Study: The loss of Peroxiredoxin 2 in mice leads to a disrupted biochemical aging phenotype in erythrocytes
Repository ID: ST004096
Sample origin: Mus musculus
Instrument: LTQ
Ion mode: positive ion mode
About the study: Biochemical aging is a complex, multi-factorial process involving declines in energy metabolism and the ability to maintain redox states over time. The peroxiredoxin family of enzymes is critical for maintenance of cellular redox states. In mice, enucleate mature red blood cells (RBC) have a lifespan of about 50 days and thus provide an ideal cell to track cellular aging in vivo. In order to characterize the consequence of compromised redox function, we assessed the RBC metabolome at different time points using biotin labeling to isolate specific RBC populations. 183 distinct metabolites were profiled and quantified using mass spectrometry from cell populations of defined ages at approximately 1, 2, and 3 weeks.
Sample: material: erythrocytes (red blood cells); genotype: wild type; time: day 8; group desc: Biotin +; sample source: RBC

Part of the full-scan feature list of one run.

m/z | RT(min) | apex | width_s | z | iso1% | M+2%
150.9 | 0.53 | 1.8e5 | 4 | - | - | -
119.0 | 0.54 | 7.3e4 | 4 | - | - | -
105.0 | 0.55 | 1.0e5 | 4 | 1 | 13 | -
133.0 | 0.56 | 7.3e4 | 4 | 1 | 17 | -
147.1 | 0.57 | 2.1e5 | 3 | 1 | 12 | 18
146.2 | 0.58 | 1.1e5 | 5 | - | - | -
294.8 | 0.60 | 8.6e4 | 5 | - | - | -
582.7 | 0.60 | 7.1e4 | 4 | - | - | -
446.7 | 0.62 | 1.1e5 | 4 | 1 | 8 | 9
750.5 | 0.62 | 1.1e5 | 3 | 1 | 18 | 26
326.7 | 0.63 | 3.4e5 | 3 | 1 | 7 | 16
378.7 | 0.63 | 1.3e5 | 4 | - | - | -
107.0 | 0.64 | 9.1e5 | 4 | 1 | 2 | 9
190.8 | 0.64 | 7.4e5 | 3 | 1 | 3 | 11
122.9 | 0.64 | 4.6e5 | 3 | - | - | -
242.9 | 0.64 | 3.7e5 | 4 | 1 | 5 | 10
258.8 | 0.64 | 3.7e5 | 3 | 1 | 5 | 15
168.8 | 0.64 | 3.5e5 | 3 | - | - | -
152.8 | 0.64 | 2.8e5 | 3 | - | - | -
310.8 | 0.64 | 2.5e5 | 4 | 1 | 8 | -
478.7 | 0.64 | 2.4e5 | 3 | 1 | 9 | 21
159.0 | 0.64 | 2.3e5 | 5 | - | - | -
462.7 | 0.64 | 2.3e5 | 3 | 1 | 8 | 14
342.7 | 0.64 | 2.3e5 | 3 | 1 | 7 | 24
410.7 | 0.64 | 2.1e5 | 3 | 1 | 12 | 21
394.7 | 0.64 | 2.1e5 | 4 | - | - | -
274.8 | 0.64 | 2.0e5 | 3 | - | - | -
546.6 | 0.64 | 1.9e5 | 3 | 1 | 13 | 24
206.9 | 0.64 | 1.8e5 | 3 | 1 | 8 | -
614.5 | 0.64 | 1.6e5 | 3 | 1 | 16 | -
494.6 | 0.64 | 1.6e5 | 2 | 1 | 11 | 30
630.5 | 0.64 | 1.5e5 | 2 | 1 | 21 | -
598.6 | 0.64 | 1.5e5 | 3 | 1 | 14 | 23
698.5 | 0.64 | 1.4e5 | 3 | 1 | 18 | -
530.6 | 0.64 | 1.4e5 | 4 | 1 | 12 | 18
562.6 | 0.64 | 1.4e5 | 3 | 1 | 10 | -
682.5 | 0.64 | 1.3e5 | 3 | 1 | 21 | -
766.5 | 0.64 | 1.1e5 | 3 | 1 | 21 | -
426.7 | 0.64 | 9.7e4 | 4 | - | - | -
782.4 | 0.64 | 9.6e4 | 2 | 1 | 17 | -
136.9 | 0.64 | 9.5e4 | 4 | - | - | -
358.7 | 0.64 | 9.1e4 | 3 | 1 | 11 | 23
514.7 | 0.64 | 8.8e4 | 4 | 1 | 16 | 19
646.5 | 0.64 | 8.5e4 | 3 | 1 | 21 | -
666.6 | 0.64 | 8.2e4 | 4 | 1 | 16 | -
125.0 | 0.64 | 7.7e4 | 3 | - | - | -
578.5 | 0.64 | 7.5e4 | 2 | 1 | 23 | -
734.5 | 0.64 | 6.8e4 | 3 | - | - | -
189.2 | 0.64 | 1.4e6 | 2 | - | - | -
175.0 | 0.64 | 6.6e5 | 4 | 1 | 6 | 7
227.0 | 0.64 | 2.2e5 | 4 | - | - | -
236.2 | 0.64 | 1.0e5 | 1 | 1 | 16 | -
104.1 | 0.65 | 1.4e6 | 1 | 1 | 6 | 28
246.2 | 0.65 | 9.6e4 | 2 | - | - | -
198.1 | 0.65 | 9.2e4 | 2 | - | - | -
134.1 | 0.66 | 1.1e5 | 2 | - | - | -
185.1 | 0.66 | 8.8e4 | 2 | - | - | -
133.1 | 0.66 | 7.7e4 | 2 | - | - | -
121.1 | 0.66 | 7.1e4 | 1 | - | - | -
147.1 | 0.67 | 2.8e6 | 1 | 1 | 12 | 2
210.1 | 0.67 | 7.1e5 | 2 | 1 | 8 | 3
226.1 | 0.67 | 5.1e5 | 2 | - | - | -
120.2 | 0.67 | 2.2e5 | 2 | - | - | -
277.1 | 0.67 | 1.3e5 | 2 | 1 | 25 | -
396.1 | 0.67 | 8.6e4 | 2 | - | - | -
209.1 | 0.67 | 7.4e4 | 2 | - | - | -
117.0 | 0.67 | 7.1e4 | 4 | - | - | -
285.9 | 0.68 | 1.9e6 | 2 | 1 | 7 | 3
205.1 | 0.68 | 1.1e6 | 3 | 1 | 9 | -
258.1 | 0.68 | 5.0e5 | 2 | 1 | 11 | 6
162.1 | 0.68 | 1.9e5 | 2 | 1 | 14 | -
397.0 | 0.68 | 1.8e5 | 2 | 1 | 20 | -
472.8 | 0.68 | 1.4e5 | 2 | 1 | 21 | 7
204.2 | 0.68 | 1.4e5 | 3 | - | - | -
268.1 | 0.68 | 9.4e4 | 2 | 1 | 15 | -
471.9 | 0.68 | 7.6e4 | 2 | - | - | -
374.0 | 0.68 | 7.3e4 | 3 | - | - | -
99.2 | 0.68 | 6.8e4 | 4 | - | - | -
170.1 | 0.69 | 6.9e5 | 3 | 1 | 13 | 4
357.0 | 0.69 | 5.4e5 | 2 | 1 | 19 | 9
374.8 | 0.69 | 3.3e5 | 2 | 1 | 8 | 4
202.0 | 0.69 | 2.6e5 | 3 | 1 | 17 | -
356.1 | 0.69 | 2.3e5 | 2 | - | - | -
339.1 | 0.69 | 2.3e5 | 2 | 1 | 17 | 6
152.1 | 0.69 | 2.1e5 | 3 | - | - | -
169.2 | 0.69 | 1.7e5 | 5 | - | - | -
187.9 | 0.69 | 1.1e5 | 3 | - | - | -
338.3 | 0.69 | 9.6e4 | 2 | - | - | -
220.0 | 0.69 | 8.3e4 | 3 | - | - | -
151.1 | 0.69 | 8.2e4 | 5 | - | - | -
118.1 | 0.69 | 8.0e5 | 2 | 1 | 9 | -
176.1 | 0.69 | 1.7e5 | 2 | 1 | 12 | -
146.2 | 0.72 | 1.5e5 | 2 | - | - | -
132.1 | 0.73 | 4.8e5 | 2 | - | - | -
116.1 | 0.76 | 3.3e5 | 2 | - | - | -
230.1 | 0.79 | 7.0e5 | 3 | 1 | 12 | 5
457.1 | 0.79 | 2.4e5 | 3 | 1 | 24 | -
459.1 | 0.79 | 1.1e5 | 2 | 1 | 23 | 12
160.1 | 0.90 | 6.3e5 | 2 | 1 | 10 | -
306.1 | 0.90 | 1.2e5 | 2 | 1 | 14 | 6
276.1 | 0.93 | 7.0e4 | 2 | - | - | -
219.1 | 1.00 | 9.4e4 | 2 | 1 | 11 | -
118.1 | 1.01 | 1.6e5 | 2 | - | - | -
204.1 | 1.06 | 1.4e6 | 2 | 1 | 13 | 2
170.0 | 1.09 | 8.5e6 | 2 | 1 | 9 | 1
338.8 | 1.09 | 2.8e5 | 2 | 1 | 19 | 2
348.1 | 1.10 | 9.3e5 | 2 | 1 | 12 | 2
153.1 | 1.13 | 3.2e7 | 2 | 1 | 6 | 4
304.7 | 1.13 | 8.3e5 | 2 | 1 | 14 | 15
303.9 | 1.13 | 2.4e5 | 3 | - | - | -
338.1 | 1.13 | 2.8e5 | 2 | - | - | -
151.1 | 1.13 | 1.3e5 | 3 | - | - | -
150.1 | 1.14 | 4.8e5 | 2 | - | - | -
308.1 | 1.16 | 9.9e6 | 1 | 1 | 13 | 7
614.8 | 1.16 | 6.4e5 | 1 | 1 | 24 | 18
921.6 | 1.16 | 1.2e5 | 1 | - | - | -
123.1 | 1.17 | 5.6e5 | 2 | - | - | -
137.1 | 1.17 | 4.0e5 | 2 | - | - | -
664.0 | 1.24 | 1.3e6 | 2 | 1 | 27 | 6
262.1 | 1.25 | 1.9e5 | 2 | 1 | 13 | 3
605.8 | 1.27 | 1.1e5 | 10 | 1 | 22 | -
202.1 | 1.27 | 9.8e4 | 2 | 1 | 17 | 24
124.1 | 1.30 | 1.3e6 | 2 | 1 | 5 | 1
360.1 | 1.30 | 1.6e5 | 2 | 1 | 15 | 2
129.1 | 1.30 | 7.0e4 | 3 | - | - | -
290.1 | 1.30 | 4.9e5 | 2 | 1 | 13 | -
107.1 | 1.30 | 3.9e5 | 3 | 1 | 6 | -
138.9 | 1.30 | 2.2e5 | 2 | 1 | 8 | -
130.1 | 1.31 | 8.6e4 | 2 | - | - | -
307.2 | 1.35 | 1.2e7 | 2 | 1 | 12 | 1
186.1 | 1.35 | 9.7e6 | 2 | 1 | 10 | 1
613.1 | 1.35 | 5.4e6 | 2 | 1 | 27 | 14
919.3 | 1.35 | 3.0e5 | 1 | 1 | 57 | -
370.9 | 1.35 | 2.0e5 | 2 | - | - | -
705.1 | 1.35 | 9.6e4 | 1 | - | - | -
218.1 | 1.42 | 8.4e4 | 2 | 1 | 19 | -
132.1 | 1.45 | 9.6e4 | 2 | - | - | -
195.9 | 1.48 | 6.9e4 | 9 | - | - | -
268.2 | 1.50 | 1.7e5 | 3 | - | - | -
138.1 | 1.50 | 1.1e5 | 2 | - | - | -
135.1 | 1.50 | 3.4e7 | 2 | 1 | 7 | 1
268.9 | 1.50 | 1.1e6 | 2 | 1 | 10 | 2
132.1 | 1.52 | 3.1e5 | 2 | 1 | 15 | -
126.1 | 1.54 | 8.2e4 | 2 | - | - | -
152.1 | 1.63 | 9.7e4 | 9 | - | - | -
168.1 | 1.67 | 9.9e4 | 12 | - | - | -
100.1 | 1.67 | 8.4e4 | 2 | - | - | -
174.1 | 1.85 | 2.1e7 | 2 | 1 | 9 | 1
347.0 | 1.85 | 7.4e5 | 2 | 1 | 22 | 1
346.2 | 1.85 | 1.6e5 | 2 | - | - | -
195.9 | 1.85 | 1.4e5 | 42 | - | - | -
172.3 | 1.85 | 1.3e5 | 2 | - | - | -
247.1 | 1.87 | 1.2e5 | 2 | 1 | 17 | -
166.1 | 1.88 | 1.7e5 | 2 | - | - | -
195.1 | 1.94 | 7.2e4 | 25 | - | - | -
212.0 | 1.98 | 1.4e5 | 8 | - | - | -
226.0 | 1.98 | 7.9e4 | 2 | 1 | 19 | -
220.1 | 2.05 | 9.1e4 | 2 | 1 | 12 | -
210.1 | 2.22 | 1.4e7 | 2 | 1 | 13 | 2
209.2 | 2.22 | 1.4e6 | 2 | - | - | -
419.0 | 2.22 | 9.3e5 | 2 | 1 | 35 | 8
418.3 | 2.22 | 4.9e5 | 2 | - | - | -
298.1 | 2.24 | 7.7e4 | 2 | 1 | 24 | -
256.0 | 2.26 | 7.3e4 | 3 | 1 | 16 | -
270.0 | 2.27 | 1.1e5 | 2 | 1 | 13 | -
130.2 | 2.30 | 1.0e6 | 8 | 1 | 9 | -
240.0 | 2.31 | 8.6e4 | 4 | 1 | 17 | -
114.1 | 2.49 | 2.7e5 | 2 | 1 | 10 | -
314.1 | 2.50 | 9.3e4 | 2 | 1 | 21 | -
198.1 | 2.57 | 8.5e4 | 3 | - | - | -
197.0 | 2.58 | 2.2e5 | 2 | - | - | -
169.1 | 2.60 | 8.7e5 | 2 | - | - | -
170.1 | 2.60 | 2.2e5 | 2 | 1 | 21 | 12
187.0 | 2.60 | 1.6e5 | 3 | - | - | -
191.1 | 2.60 | 1.4e5 | 2 | - | - | -
358.9 | 2.60 | 7.1e4 | 2 | - | - | -
168.1 | 2.60 | 1.7e5 | 2 | - | - | -
605.9 | 2.62 | 8.3e4 | 2 | 1 | 53 | 23
185.1 | 2.63 | 1.0e7 | 2 | 1 | 9 | -
201.9 | 2.63 | 2.7e6 | 2 | 1 | 9 | -
368.8 | 2.63 | 2.2e6 | 2 | 1 | 18 | 4
368.0 | 2.63 | 5.7e5 | 2 | - | - | -
207.1 | 2.63 | 5.0e5 | 2 | 1 | 13 | -
390.9 | 2.63 | 4.5e5 | 2 | 1 | 19 | 4
385.5 | 2.63 | 3.0e5 | 2 | 1 | 8 | 6
457.2 | 2.63 | 8.9e4 | 2 | - | - | -
622.8 | 2.63 | 8.7e4 | 2 | 1 | 53 | -
195.9 | 2.67 | 1.4e5 | 6 | - | - | -
344.1 | 2.68 | 7.6e4 | 2 | 1 | 20 | -
358.2 | 2.69 | 8.7e4 | 2 | 1 | 14 | 4
200.1 | 2.74 | 4.6e7 | 2 | 1 | 10 | -
202.0 | 2.74 | 1.4e7 | 2 | 1 | 10 | 1
400.7 | 2.74 | 4.4e5 | 2 | 1 | 30 | 23
399.9 | 2.74 | 3.7e5 | 2 | - | - | -
398.7 | 2.75 | 8.2e5 | 2 | - | - | -
124.1 | 2.77 | 8.0e4 | 26 | - | - | -
388.1 | 2.85 | 1.0e5 | 2 | 1 | 19 | 8
402.1 | 2.86 | 7.5e4 | 2 | 1 | 22 | 5
244.0 | 2.95 | 9.4e6 | 2 | 1 | 15 | -
246.0 | 2.95 | 8.6e6 | 2 | 1 | 10 | 1
488.6 | 2.95 | 2.1e5 | 2 | 1 | 36 | -
490.6 | 2.95 | 1.2e5 | 2 | 1 | 31 | 10
486.6 | 2.95 | 1.1e5 | 2 | - | - | -
197.0 | 2.99 | 1.8e5 | 2 | - | - | -
195.9 | 2.99 | 1.7e5 | 6 | - | - | -
432.2 | 2.99 | 8.1e4 | 2 | 1 | 20 | 4
182.2 | 3.08 | 1.1e5 | 2 | - | - | -
299.1 | 3.10 | 9.1e5 | 2 | 1 | 16 | 10
561.1 | 3.10 | 8.3e4 | 3 | 1 | 26 | -
476.2 | 3.12 | 7.5e4 | 2 | 1 | 14 | 6
234.0 | 3.17 | 9.3e6 | 2 | 1 | 10 | 1
454.8 | 3.17 | 8.1e5 | 2 | 1 | 20 | 4
239.1 | 3.17 | 4.8e5 | 3 | 1 | 14 | -
449.6 | 3.17 | 4.0e5 | 2 | 1 | 20 | 4
448.9 | 3.17 | 2.5e5 | 3 | - | - | -
275.9 | 3.17 | 9.7e4 | 2 | - | - | -
217.1 | 3.18 | 2.6e6 | 2 | 1 | 11 | 2
442.0 | 3.25 | 1.2e5 | 2 | 1 | 37 | 12
327.0 | 3.26 | 3.1e5 | 2 | 1 | 17 | 15
151.1 | 3.40 | 1.9e6 | 2 | 1 | 17 | 2
173.0 | 3.40 | 1.2e5 | 9 | - | - | -
150.2 | 3.41 | 1.9e5 | 2 | - | - | -
124.1 | 3.46 | 7.8e4 | 21 | - | - | -
182.2 | 3.55 | 1.6e6 | 2 | 1 | 15 | 3
204.1 | 3.55 | 5.0e5 | 2 | 1 | 21 | -
445.8 | 3.55 | 1.3e5 | 4 | - | - | -
239.9 | 3.55 | 1.0e5 | 3 | - | - | -
423.1 | 3.55 | 8.7e4 | 2 | - | - | -
315.0 | 3.55 | 7.9e4 | 2 | 1 | 36 | -
198.0 | 3.56 | 2.3e7 | 2 | 1 | 24 | 4
181.1 | 3.56 | 6.3e6 | 2 | - | - | -
203.1 | 3.56 | 1.7e6 | 2 | - | - | -
180.2 | 3.56 | 8.0e5 | 2 | - | - | -
135.1 | 3.56 | 5.5e5 | 4 | - | - | -
377.6 | 3.56 | 4.3e5 | 2 | 1 | 32 | 12
382.9 | 3.56 | 1.7e5 | 2 | 1 | 41 | 21
136.2 | 3.56 | 1.4e5 | 4 | 1 | 14 | -
360.6 | 3.56 | 1.1e5 | 2 | 1 | 37 | -
179.2 | 3.56 | 8.6e4 | 2 | - | - | -
579.0 | 3.56 | 7.5e4 | 2 | - | - | -
446.9 | 3.56 | 7.4e4 | 3 | - | - | -
202.2 | 3.57 | 1.8e5 | 2 | - | - | -
376.8 | 3.57 | 1.1e5 | 3 | - | - | -
190.0 | 3.64 | 1.1e5 | 2 | - | - | -
173.0 | 3.64 | 1.2e5 | 83 | - | - | -
124.1 | 3.75 | 7.6e4 | 74 | - | - | -
316.0 | 3.76 | 1.2e5 | 2 | 1 | 22 | -
150.1 | 3.78 | 2.0e5 | 4 | - | - | -
361.1 | 3.91 | 1.1e5 | 2 | 1 | 23 | 7
206.1 | 3.92 | 1.1e5 | 2 | - | - | -
288.2 | 3.93 | 3.4e5 | 2 | 1 | 17 | 4
186.1 | 3.98 | 7.3e4 | 56 | - | - | -
212.0 | 4.18 | 1.6e6 | 2 | - | - | -
213.0 | 4.18 | 4.8e5 | 2 | 1 | 16 | -
195.1 | 4.18 | 3.5e5 | 2 | - | - | -
195.9 | 4.18 | 1.5e5 | 51 | - | - | -
254.0 | 4.18 | 1.3e5 | 2 | - | - | -
217.1 | 4.18 | 1.1e5 | 3 | - | - | -
278.2 | 4.21 | 1.2e7 | 2 | 1 | 21 | 2
450.1 | 4.23 | 9.9e4 | 2 | 1 | 26 | 8
455.2 | 4.23 | 7.2e4 | 2 | 1 | 22 | 8
470.1 | 4.52 | 2.5e5 | 2 | 1 | 22 | 6
475.2 | 4.52 | 9.7e4 | 2 | 1 | 25 | 8
149.0 | 4.53 | 8.2e4 | 76 | - | - | -
226.0 | 4.57 | 1.1e6 | 2 | - | - | -
227.0 | 4.57 | 3.3e5 | 2 | 1 | 18 | -
225.4 | 4.57 | 1.9e5 | 2 | - | - | -
209.2 | 4.57 | 1.7e5 | 2 | - | - | -
268.0 | 4.57 | 8.8e4 | 2 | - | - | -
231.1 | 4.57 | 8.7e4 | 2 | - | - | -
490.0 | 4.59 | 1.0e5 | 2 | 1 | 23 | 8
316.3 | 4.59 | 9.9e4 | 2 | - | - | -
390.0 | 4.59 | 2.3e5 | 2 | - | - | -
389.1 | 4.59 | 1.7e5 | 2 | - | - | -
391.0 | 4.59 | 1.1e5 | 3 | 1 | 29 | 21
388.1 | 4.59 | 1.0e5 | 2 | - | - | -
333.0 | 4.62 | 1.3e5 | 2 | 1 | 36 | 16
330.9 | 4.62 | 5.2e5 | 2 | - | - | -
331.9 | 4.62 | 2.6e5 | 2 | - | - | -
314.1 | 4.62 | 1.9e5 | 2 | - | - | -
268.2 | 4.62 | 1.3e5 | 2 | - | - | -
336.2 | 4.62 | 1.1e5 | 2 | - | - | -
315.2 | 4.62 | 9.9e4 | 2 | - | - | -
337.2 | 4.62 | 7.2e4 | 2 | - | - | -
269.2 | 4.62 | 6.8e4 | 2 | - | - | -
330.1 | 4.63 | 1.0e5 | 2 | - | - | -
615.2 | 4.65 | 2.1e5 | 2 | 1 | 40 | 25
223.0 | 4.68 | 3.4e5 | 2 | 1 | 17 | -
576.6 | 4.72 | 1.4e5 | 1 | 1 | 18 | 27
585.4 | 4.72 | 1.6e5 | 2 | - | - | -
440.1 | 4.72 | 8.9e4 | 2 | 1 | 28 | -
727.2 | 4.72 | 7.7e4 | 2 | - | - | -
594.2 | 4.73 | 2.1e5 | 2 | 1 | 44 | 23
738.1 | 4.73 | 1.0e5 | 2 | 1 | 21 | -
586.1 | 4.73 | 8.5e4 | 3 | 1 | 42 | 21
749.1 | 4.74 | 1.1e5 | 2 | - | - | -
611.8 | 4.74 | 2.6e5 | 2 | 1 | 62 | -
603.0 | 4.74 | 2.4e5 | 2 | 1 | 37 | -
760.2 | 4.74 | 1.2e5 | 2 | 1 | 46 | -
604.8 | 4.74 | 1.1e5 | 3 | - | - | -
484.2 | 4.74 | 8.9e4 | 2 | 1 | 39 | 9
608.4 | 4.74 | 8.8e4 | 2 | - | - | -
629.4 | 4.76 | 4.4e5 | 2 | 1 | 54 | 25
620.6 | 4.76 | 4.0e5 | 2 | 1 | 41 | 23
771.1 | 4.76 | 1.3e5 | 2 | - | - | -
782.2 | 4.76 | 1.2e5 | 2 | 1 | 59 | 19
617.2 | 4.76 | 9.3e4 | 2 | 1 | 29 | -
639.1 | 4.76 | 2.5e5 | 2 | 1 | 58 | -
626.0 | 4.76 | 1.0e5 | 2 | - | - | -
528.3 | 4.76 | 7.4e4 | 3 | 1 | 44 | -
638.3 | 4.77 | 3.5e5 | 2 | - | - | -
793.2 | 4.77 | 1.5e5 | 2 | 1 | 50 | 26
634.7 | 4.77 | 1.1e5 | 2 | 1 | 36 | -
535.0 | 4.77 | 1.1e5 | 2 | - | - | -
536.1 | 4.77 | 7.6e4 | 2 | - | - | -
647.0 | 4.78 | 3.9e5 | 2 | 1 | 63 | -
549.6 | 4.78 | 2.5e5 | 2 | - | - | -
542.3 | 4.78 | 1.9e5 | 2 | - | - | -
804.2 | 4.78 | 1.5e5 | 2 | 1 | 45 | -
652.4 | 4.78 | 1.3e5 | 2 | 1 | 51 | -
643.7 | 4.78 | 1.3e5 | 2 | - | - | -
543.1 | 4.78 | 1.2e5 | 2 | - | - | -
171.1 | 4.78 | 9.7e4 | 3 | - | - | -
645.5 | 4.78 | 9.1e4 | 4 | - | - | -
188.0 | 4.78 | 8.1e4 | 2 | - | - | -
664.6 | 4.78 | 5.6e5 | 2 | 1 | 46 | 21
655.9 | 4.78 | 4.8e5 | 2 | 1 | 49 | -
550.4 | 4.78 | 2.6e5 | 2 | - | - | -
556.8 | 4.78 | 2.4e5 | 2 | - | - | -
815.3 | 4.78 | 2.2e5 | 2 | 1 | 39 | 26
661.2 | 4.78 | 1.7e5 | 2 | 1 | 39 | -
158.2 | 4.78 | 9.7e4 | 2 | - | - | -
654.4 | 4.78 | 8.9e4 | 2 | - | - | -
673.5 | 4.79 | 4.3e5 | 2 | - | - | -
564.3 | 4.79 | 3.8e5 | 2 | 1 | 54 | -
674.4 | 4.79 | 3.1e5 | 2 | 1 | 59 | 22
557.6 | 4.79 | 2.5e5 | 2 | 1 | 21 | -
826.2 | 4.79 | 1.9e5 | 2 | - | - | -
670.0 | 4.79 | 1.9e5 | 2 | 1 | 23 | -
659.8 | 4.79 | 1.4e5 | 2 | - | - | -
682.3 | 4.80 | 5.4e5 | 2 | 1 | 69 | -
571.7 | 4.80 | 5.0e5 | 2 | 1 | 55 | -
837.1 | 4.80 | 1.5e5 | 2 | - | - | -
849.5 | 4.80 | 1.2e5 | 2 | - | - | -
671.9 | 4.80 | 1.2e5 | 2 | - | - | -
677.1 | 4.80 | 7.5e4 | 3 | 1 | 49 | -
668.5 | 4.80 | 7.1e4 | 2 | - | - | -
586.4 | 4.80 | 5.6e5 | 2 | - | - | -
691.1 | 4.80 | 5.2e5 | 2 | 1 | 51 | -
578.9 | 4.80 | 4.9e5 | 1 | - | - | -
579.8 | 4.80 | 3.9e5 | 2 | 1 | 45 | -
692.9 | 4.80 | 2.8e5 | 2 | 1 | 31 | -
696.4 | 4.80 | 2.2e5 | 2 | - | - | -
687.6 | 4.80 | 1.8e5 | 2 | 1 | 20 | -
576.4 | 4.80 | 1.7e5 | 3 | 1 | 37 | -
859.8 | 4.80 | 1.3e5 | 1 | 1 | 82 | -
244.2 | 4.80 | 1.2e5 | 2 | - | - | -
848.1 | 4.80 | 1.1e5 | 2 | - | - | -
850.9 | 4.80 | 1.0e5 | 2 | - | - | -
568.8 | 4.80 | 9.0e4 | 2 | - | - | -
848.8 | 4.80 | 8.6e4 | 2 | - | - | -
679.3 | 4.80 | 7.0e4 | 2 | - | - | -
616.3 | 4.81 | 2.2e6 | 2 | 1 | 39 | 8
708.7 | 4.81 | 5.6e5 | 2 | - | - | -
587.2 | 4.81 | 5.2e5 | 2 | - | - | -
699.9 | 4.81 | 4.5e5 | 2 | - | - | -
594.3 | 4.81 | 4.4e5 | 2 | - | - | -
701.6 | 4.81 | 3.5e5 | 2 | 1 | 20 | 25
870.3 | 4.81 | 2.8e5 | 2 | 1 | 43 | 16
881.4 | 4.81 | 2.0e5 | 2 | 1 | 84 | 30
614.3 | 4.81 | 1.8e5 | 3 | - | - | -
255.9 | 4.81 | 1.6e5 | 3 | - | - | -
583.4 | 4.81 | 1.3e5 | 1 | 1 | 50 | -
872.2 | 4.81 | 1.1e5 | 2 | - | - | -
588.7 | 4.81 | 9.5e4 | 1 | - | - | -
689.6 | 4.81 | 9.3e4 | 2 | - | - | -
686.1 | 4.81 | 9.1e4 | 2 | - | - | -
698.4 | 4.81 | 8.1e4 | 2 | - | - | -
713.9 | 4.81 | 7.9e4 | 1 | - | - | -
717.5 | 4.82 | 5.7e5 | 2 | 1 | 60 | -
593.7 | 4.82 | 5.1e5 | 2 | - | - | -
595.1 | 4.82 | 4.0e5 | 2 | - | - | -
705.3 | 4.82 | 2.8e5 | 2 | 1 | 34 | -
590.7 | 4.82 | 2.6e5 | 2 | 1 | 31 | -
710.6 | 4.82 | 2.1e5 | 2 | - | - | -
598.2 | 4.82 | 1.7e5 | 2 | - | - | -
892.3 | 4.82 | 1.5e5 | 2 | - | - | -
716.1 | 4.82 | 7.7e4 | 3 | - | - | -
608.3 | 4.82 | 5.7e5 | 2 | - | - | -
615.6 | 4.82 | 5.6e5 | 3 | - | - | -
609.2 | 4.82 | 5.6e5 | 2 | 1 | 25 | 16
601.0 | 4.82 | 5.1e5 | 2 | - | - | -
601.8 | 4.82 | 4.8e5 | 2 | 1 | 42 | 15
726.3 | 4.82 | 4.7e5 | 2 | - | - | -
728.4 | 4.82 | 1.7e5 | 2 | - | - | -
903.3 | 4.82 | 1.5e5 | 2 | 1 | 74 | -
731.6 | 4.82 | 1.4e5 | 3 | - | - | -
605.0 | 4.82 | 8.9e4 | 2 | - | - | -
448.1 | 4.82 | 8.8e4 | 2 | - | - | -
623.0 | 4.83 | 5.9e5 | 2 | - | - | -
